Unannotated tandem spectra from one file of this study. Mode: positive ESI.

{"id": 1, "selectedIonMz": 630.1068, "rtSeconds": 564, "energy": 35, "Mz": [237.968,255.979,323.000,366.987,367.017,425.049,484.058,501.086,501.122,502.089,528.059,528.111,586.084,586.143,612.062,612.125,613.046,613.114], "I": [5,7,5,4,8,5,5,100,6,19,10,16,6,9,4,6,6,6]}

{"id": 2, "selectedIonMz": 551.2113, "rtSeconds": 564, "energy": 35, "Mz": [270.062,270.081,287.088,288.091,288.112,325.066,507.229,517.123,532.201,533.159,533.209,534.100,534.151], "I": [3,6,100,7,15,3,3,2,2,2,3,2,2]}

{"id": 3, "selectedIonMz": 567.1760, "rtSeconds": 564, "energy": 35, "Mz": [344.112,345.142,377.099,377.130,395.142,435.137,462.146,462.188,479.171,480.219,505.196,523.158,524.161,524.212,549.135,549.190,550.120,550.175], "I": [69,14,22,37,23,21,28,40,100,23,15,25,15,23,18,27,17,22]}

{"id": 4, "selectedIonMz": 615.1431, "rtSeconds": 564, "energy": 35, "Mz": [221.995,259.082,277.094,321.086,325.038,352.047,369.026,369.055,370.058,388.131,432.086,433.127,442.088,555.091,555.146,571.121,597.160,598.146], "I": [9,23,12,10,21,8,60,100,8,7,46,10,21,8,12,14,9,7]}

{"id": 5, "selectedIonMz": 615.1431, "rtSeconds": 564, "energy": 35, "Mz": [221.995,277.094,303.074,321.086,325.063,352.019,352.047,369.056,388.132,432.086,433.089,433.127,442.127,486.075,555.146,597.098,597.160,598.146], "I": [39,11,10,16,41,11,20,100,11,18,9,15,61,13,20,9,15,10]}

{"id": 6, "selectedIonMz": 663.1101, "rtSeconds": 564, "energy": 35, "Mz": [239.990,258.000,307.029,352.047,369.026,369.056,369.079,370.028,370.058,392.073,480.049,492.031,534.038,534.090,575.120,603.053,603.117,621.128], "I": [4,6,8,6,60,100,6,4,8,4,6,9,12,5,4,4,6,5]}

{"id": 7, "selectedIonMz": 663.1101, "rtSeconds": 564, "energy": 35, "Mz": [221.995,239.990,240.006,307.029,307.051,325.038,325.063,352.019,352.047,369.026,370.059,377.092,480.049,480.094,492.030,492.077,534.037,534.090], "I": [20,18,41,37,68,18,34,17,31,100,18,23,63,98,24,41,36,56]}

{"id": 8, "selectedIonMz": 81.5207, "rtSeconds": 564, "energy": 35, "Mz": [56.965,61.007,70.013,79.018], "I": [11,5,37,100]}

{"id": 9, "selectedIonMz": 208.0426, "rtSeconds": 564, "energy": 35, "Mz": [166.002,166.913,189.965,189.983], "I": [100,28,1,1]}

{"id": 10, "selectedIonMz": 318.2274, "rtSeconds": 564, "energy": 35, "Mz": [111.119,121.104,139.115,157.126,205.091,205.103,241.135,241.151,259.067,259.084,259.145,259.163,261.122,261.140,277.039,277.058,277.076,277.095], "I": [20,19,27,74,20,21,100,97,51,48,14,14,51,50,13,13,20,16]}

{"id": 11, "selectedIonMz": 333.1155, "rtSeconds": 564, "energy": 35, "Mz": [275.087,276.016,287.005,287.029], "I": [100,16,2,1]}

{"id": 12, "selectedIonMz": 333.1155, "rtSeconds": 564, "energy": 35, "Mz": [275.017,276.002,287.038,287.057], "I": [100,8,2,1]}

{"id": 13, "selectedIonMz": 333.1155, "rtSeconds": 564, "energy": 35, "Mz": [275.023,275.904,276.035,287.035,287.046], "I": [100,3,2,2,2]}

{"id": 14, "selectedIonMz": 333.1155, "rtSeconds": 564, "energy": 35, "Mz": [275.072,276.031,276.045,287.032,287.097,315.020], "I": [100,2,2,2,2,3]}

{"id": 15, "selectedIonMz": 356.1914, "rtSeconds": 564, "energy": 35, "Mz": [103.040,174.017,191.095,209.107,235.108,235.123,265.135,266.121,266.139,297.101,298.104,299.106,311.120,312.123,312.147,313.046,313.069,337.054], "I": [8,17,7,3,4,8,100,4,8,16,5,4,94,7,12,8,15,3]}

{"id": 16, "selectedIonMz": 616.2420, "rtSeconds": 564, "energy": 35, "Mz": [237.169,255.164,255.181,283.157,283.177,301.167,301.189,333.162,351.174,352.130,422.215,441.146,441.191,441.230,527.166,527.216,528.220,598.259], "I": [18,58,60,28,55,22,40,21,25,68,100,19,23,37,71,79,18,24]}

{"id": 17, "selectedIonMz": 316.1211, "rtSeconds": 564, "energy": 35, "Mz": [125.023,137.060,137.096,209.044,211.097,236.165,239.128,254.033,257.048,257.102,292.892,292.964,293.059,298.074,298.111,299.100,299.116,310.975], "I": [11,13,6,21,12,73,19,14,48,12,6,6,12,5,100,12,6,7]}

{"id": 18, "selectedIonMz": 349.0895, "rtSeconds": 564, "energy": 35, "Mz": [157.020,201.036,201.048,203.051,203.064,219.046,219.059,221.061,221.075,233.075,247.055,287.068,287.088,291.062,291.084,305.100,321.061,321.086], "I": [10,17,18,13,32,9,22,12,28,12,13,14,27,84,100,16,10,19]}

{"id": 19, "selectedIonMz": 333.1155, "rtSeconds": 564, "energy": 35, "Mz": [275.054,276.012,315.034], "I": [100,2,2]}

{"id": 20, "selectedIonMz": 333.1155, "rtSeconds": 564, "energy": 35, "Mz": [275.082,276.030,315.040], "I": [100,2,2]}

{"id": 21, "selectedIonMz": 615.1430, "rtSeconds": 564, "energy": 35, "Mz": [239.991,258.000,258.017,277.094,303.074,321.086,351.016,352.047,369.055,388.132,432.086,433.127,442.089,486.075,486.120,555.146,597.160,598.146], "I": [9,7,15,8,7,11,100,15,77,9,56,11,19,34,8,15,10,7]}

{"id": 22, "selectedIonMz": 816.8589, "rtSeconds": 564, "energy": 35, "Mz": [274.080,274.099,292.111,444.715,444.754,445.255,525.734,525.786,590.251,590.311,671.270,671.344,671.772,671.846,685.346,685.422,686.348,686.425], "I": [38,77,24,35,56,20,22,32,17,24,44,63,28,38,39,100,17,26]}

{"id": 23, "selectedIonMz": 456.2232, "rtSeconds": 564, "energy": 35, "Mz": [274.040,275.044,280.098,280.118,280.155,280.191,281.102,293.059,319.038,337.053,359.035,411.039,412.071,413.075,438.053,438.213,439.033,450.918], "I": [100,15,6,18,7,43,9,8,15,14,6,7,67,12,7,13,17,9]}

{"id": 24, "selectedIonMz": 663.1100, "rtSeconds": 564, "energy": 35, "Mz": [221.995,239.990,240.006,307.051,325.038,325.063,351.043,351.065,352.018,352.046,369.055,370.058,480.049,492.030,492.077,534.037,603.117,621.127], "I": [7,6,6,20,6,10,100,5,5,9,11,4,4,7,12,11,5,5]}

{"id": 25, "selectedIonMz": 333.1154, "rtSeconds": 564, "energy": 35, "Mz": [275.093,287.055], "I": [100,3]}

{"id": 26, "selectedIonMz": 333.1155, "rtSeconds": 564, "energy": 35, "Mz": [275.064,275.981,287.024], "I": [100,4,2]}

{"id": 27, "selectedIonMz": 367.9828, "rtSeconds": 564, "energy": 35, "Mz": [191.069,192.066,192.102,193.050,251.971,252.975,253.152,263.972,279.966,288.080,293.982,305.982,309.977,339.987,349.971,350.158,350.980,367.983], "I": [5,27,6,52,100,9,4,4,4,8,7,3,4,13,7,4,6,26]}

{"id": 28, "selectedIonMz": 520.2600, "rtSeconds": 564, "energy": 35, "Mz": [178.228,321.076,327.201,328.204,344.111,344.150,345.029,345.093,363.006,422.779,423.014,441.025,441.097,467.043,476.084,485.223,502.155,503.050], "I": [3,2,88,8,3,3,7,2,3,2,100,9,5,3,3,11,3,4]}

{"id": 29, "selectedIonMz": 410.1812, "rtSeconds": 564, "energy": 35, "Mz": [201.123,216.138,229.118,234.076,234.113,234.149,235.059,235.095,235.153,279.101,294.029,350.018,365.148,368.988,387.864,392.170,393.174,393.236], "I": [4,3,3,4,5,26,1,2,2,2,3,4,2,2,2,100,15,1]}

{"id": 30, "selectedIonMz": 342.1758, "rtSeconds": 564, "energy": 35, "Mz": [103.040,135.082,163.078,167.121,181.089,191.084,191.095,209.107,235.108,235.123,265.099,265.117,266.120,266.139,283.125,311.120,312.123,312.147], "I": [10,4,10,4,2,3,7,3,4,9,12,58,6,10,2,100,7,14]}

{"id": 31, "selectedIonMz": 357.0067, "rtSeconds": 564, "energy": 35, "Mz": [176.038,180.101,181.050,181.084,181.122,182.117,224.139,242.150,252.068,281.102,313.031,315.980,316.983,333.990,334.993,339.104,339.202,352.001], "I": [5,5,5,13,3,3,4,4,2,3,7,46,4,100,9,5,2,10]}

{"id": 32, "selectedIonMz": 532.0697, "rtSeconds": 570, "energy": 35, "Mz": [260.085,277.074,277.094,303.052,303.074,321.061,321.085,368.035,408.138,409.141,414.007,414.043,453.093,453.134,470.099,470.142,515.015,515.064], "I": [20,29,56,33,60,63,47,23,100,15,31,50,26,43,32,50,27,41]}

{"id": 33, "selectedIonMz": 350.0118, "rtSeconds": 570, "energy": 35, "Mz": [174.052,285.969,290.150,303.065,304.068,306.961,308.985,309.988,321.076,322.079,326.996,327.999,331.130,332.161,339.086,345.006,346.009,350.011], "I": [2,1,6,6,1,2,33,3,16,3,100,8,2,7,2,50,4,8]}

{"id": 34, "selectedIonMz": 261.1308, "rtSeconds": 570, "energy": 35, "Mz": [151.075,179.070,188.118,216.113,217.117,218.025,219.898,219.969,220.977,237.908,237.980,238.982,242.175,242.975,243.101,243.116,244.096,255.990], "I": [3,4,3,15,3,10,4,11,7,6,100,8,7,7,4,7,8,36]}

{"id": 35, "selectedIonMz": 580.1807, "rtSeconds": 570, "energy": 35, "Mz": [176.085,205.113,294.088,294.109,345.095,345.122,372.105,372.135,386.151,387.127,387.159,404.129,404.163,405.166,470.108,470.151,562.138,562.194], "I": [38,16,25,47,12,21,16,26,17,37,59,100,38,19,21,32,27,41]}

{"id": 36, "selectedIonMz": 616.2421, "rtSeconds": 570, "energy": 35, "Mz": [237.169,255.164,283.157,283.177,301.167,333.162,351.174,352.102,352.130,422.178,422.215,440.162,440.188,441.191,441.230,527.166,527.216,598.258], "I": [11,30,15,29,10,10,12,17,31,12,76,9,100,12,19,39,57,11]}

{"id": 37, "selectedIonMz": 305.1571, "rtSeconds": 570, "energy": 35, "Mz": [128.016,129.020,129.066,130.012,132.102,173.043,244.917,247.094,259.075,260.079,277.086,278.089,282.950,287.087,287.124,288.072,288.124,305.157], "I": [11,6,3,5,4,4,7,15,100,12,33,3,3,7,16,22,9,12]}

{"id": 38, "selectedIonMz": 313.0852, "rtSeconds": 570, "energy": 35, "Mz": [183.040,184.037,184.048,208.049,209.039,209.052,219.056,219.069,253.044,253.055,253.072,271.065,277.054,277.074,295.164,295.186,296.066,296.089], "I": [5,14,17,100,7,9,6,5,5,21,20,48,8,8,12,12,13,14]}

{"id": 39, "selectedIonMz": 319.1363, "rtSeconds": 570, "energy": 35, "Mz": [241.135,241.151,259.066,259.084,261.122,262.125,262.143,274.128,277.076,277.095,277.943,277.963,295.953,295.974], "I": [2,2,4,3,100,7,7,1,1,1,2,2,7,7]}

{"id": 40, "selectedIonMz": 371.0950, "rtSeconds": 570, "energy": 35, "Mz": [178.229,195.055,196.059,196.070,239.145,251.145,286.044,325.033,325.057,327.048,327.073,330.010,331.048,343.042,343.069,347.982,348.011,353.053], "I": [2,100,5,14,5,4,3,6,10,3,5,2,3,4,6,3,3,2]}

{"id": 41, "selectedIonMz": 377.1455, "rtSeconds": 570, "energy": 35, "Mz": [146.062,159.095,188.064,189.078,206.105,262.126,274.047,313.116,313.139,331.125,331.151,333.017,335.041,335.067,341.135,342.139,360.121,360.150], "I": [8,23,11,10,13,15,11,15,28,9,17,13,12,20,100,15,17,32]}

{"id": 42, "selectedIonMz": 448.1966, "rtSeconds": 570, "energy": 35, "Mz": [184.077,184.087,272.135,302.100,302.122,359.124,359.147,360.099,360.128,388.037,403.004,421.016], "I": [6,15,1,2,3,100,5,6,10,3,1,2]}

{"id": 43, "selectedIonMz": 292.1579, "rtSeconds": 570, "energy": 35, "Mz": [85.029,89.042,130.086,131.053,144.102,145.050,149.063,185.081,206.998,213.014,225.008,230.139,233.084,234.088,248.035,268.998,274.092,275.093], "I": [25,100,19,5,6,21,5,45,4,6,5,42,94,6,6,16,5,4]}

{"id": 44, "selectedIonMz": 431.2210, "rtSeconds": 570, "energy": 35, "Mz": [130.088,144.104,149.098,167.110,251.118,252.121,252.138,296.173,296.194,297.198,310.211,312.226,344.200,370.187,370.217,372.130,372.160,414.210], "I": [27,40,18,16,26,10,23,53,100,10,10,14,9,13,23,38,65,15]}

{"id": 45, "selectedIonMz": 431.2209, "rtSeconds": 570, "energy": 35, "Mz": [130.088,144.104,149.098,167.110,251.134,252.121,252.138,296.173,297.198,302.151,310.211,312.203,312.226,344.200,370.187,370.217,414.174,414.209], "I": [12,17,7,7,100,4,10,5,5,4,4,3,6,4,6,11,4,7]}

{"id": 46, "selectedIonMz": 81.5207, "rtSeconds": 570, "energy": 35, "Mz": [56.965,61.008,70.013,79.018], "I": [13,7,41,100]}

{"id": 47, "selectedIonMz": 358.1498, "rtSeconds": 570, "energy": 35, "Mz": [107.049,108.052,149.060,165.091,182.057,182.118,189.091,207.102,227.066,261.112,263.092,281.102,305.102,323.113,327.201,334.994,340.151,341.124], "I": [100,5,6,41,6,10,10,5,7,5,4,11,6,18,32,8,8,6]}

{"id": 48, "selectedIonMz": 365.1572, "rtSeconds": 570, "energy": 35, "Mz": [169.133,170.154,172.097,188.165,189.052,189.089,190.086,199.021,233.070,251.136,274.040,275.043,276.045,276.158,277.096,302.138,321.122,347.076], "I": [4,17,5,12,16,9,9,14,7,8,23,100,7,7,13,7,25,4]}

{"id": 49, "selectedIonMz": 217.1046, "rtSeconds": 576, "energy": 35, "Mz": [143.070,155.070,171.117,176.070,188.070,189.091,189.103,190.086,193.990,194.974,194.996,198.113,199.111,200.071,200.094,200.128,212.023,212.984], "I": [2,2,2,3,3,3,3,3,2,42,3,5,4,4,4,2,3,100]}

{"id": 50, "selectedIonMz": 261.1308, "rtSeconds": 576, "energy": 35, "Mz": [183.047,198.091,215.118,216.112,218.027,219.898,219.969,220.084,220.977,233.106,237.908,237.980,238.984,243.014,243.101,243.114,244.096,255.990], "I": [4,8,100,13,4,11,11,6,8,4,14,68,5,5,11,8,12,23]}

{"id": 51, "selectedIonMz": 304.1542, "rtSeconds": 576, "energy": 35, "Mz": [182.061,183.027], "I": [100,7]}

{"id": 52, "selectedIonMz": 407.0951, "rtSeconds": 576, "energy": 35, "Mz": [230.081,230.117,231.063,231.112,232.066,232.096,287.100,288.104,389.136], "I": [1,4,100,2,7,2,10,1,1]}

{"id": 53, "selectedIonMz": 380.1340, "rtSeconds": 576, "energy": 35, "Mz": [156.079,205.088,316.140,316.164,317.167,318.028,318.091,318.115,327.072,327.096,335.091,336.094,345.081,345.108,346.084,346.111,364.094,364.123], "I": [6,7,33,56,7,6,15,27,16,28,6,6,57,100,8,14,19,34]}

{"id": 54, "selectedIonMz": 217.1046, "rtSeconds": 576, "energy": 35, "Mz": [155.070,171.117,174.102,176.001,176.070,176.964,188.070,189.102,190.086,193.990,194.974,198.113,199.111,200.071,200.092,200.128,204.969,212.984], "I": [2,2,2,2,2,2,2,2,2,3,100,5,3,2,2,2,2,21]}

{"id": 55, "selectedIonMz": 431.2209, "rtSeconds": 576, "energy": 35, "Mz": [130.088,144.104,149.098,167.110,251.134,252.138,296.173,296.194,302.151,310.210,312.226,316.159,344.200,370.187,370.217,372.130,372.160,414.209], "I": [12,16,7,7,100,9,23,43,4,3,6,4,4,6,10,16,27,6]}

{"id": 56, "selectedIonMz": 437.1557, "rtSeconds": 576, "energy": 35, "Mz": [258.101,259.075,260.128,261.073,261.123,261.159,262.108,262.127,262.143,274.040,322.013,356.800,358.013,376.024,376.143,376.821,393.989,420.014], "I": [5,2,2,13,100,4,5,9,2,3,4,2,4,2,5,2,39,2]}

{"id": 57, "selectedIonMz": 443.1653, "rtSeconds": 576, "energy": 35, "Mz": [136.076,233.095,251.103,267.121,267.157,303.145,315.131,320.172,338.047,392.668,420.162,420.657,429.167,429.669,434.160,434.660,435.159,435.198], "I": [10,16,43,23,35,10,17,18,46,12,19,16,78,28,100,38,11,22]}

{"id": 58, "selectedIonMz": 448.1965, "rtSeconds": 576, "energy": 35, "Mz": [165.073,183.074,184.077,184.087,272.135,273.115,273.138,302.100,302.122,359.096,360.099,360.128,388.006,388.037,403.005,421.016], "I": [2,100,3,26,1,2,1,2,4,99,11,19,3,5,2,1]}

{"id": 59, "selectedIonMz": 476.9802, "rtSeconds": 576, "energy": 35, "Mz": [259.075,287.985,300.123,301.005,301.069,301.121,303.066,321.076,325.047,345.025,347.937,379.013,380.016,397.023,401.035,414.073,416.089,459.140], "I": [3,2,3,2,2,2,6,10,2,7,2,100,10,2,2,2,2,4]}

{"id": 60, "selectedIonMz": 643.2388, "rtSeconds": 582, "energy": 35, "Mz": [237.097,299.100,388.193,401.093,401.126,402.129,405.186,405.220,419.138,468.185,468.228,545.160,545.214,625.191,625.257,625.307,626.189,626.260], "I": [7,6,6,9,60,6,5,9,6,12,19,13,21,71,100,6,10,18]}
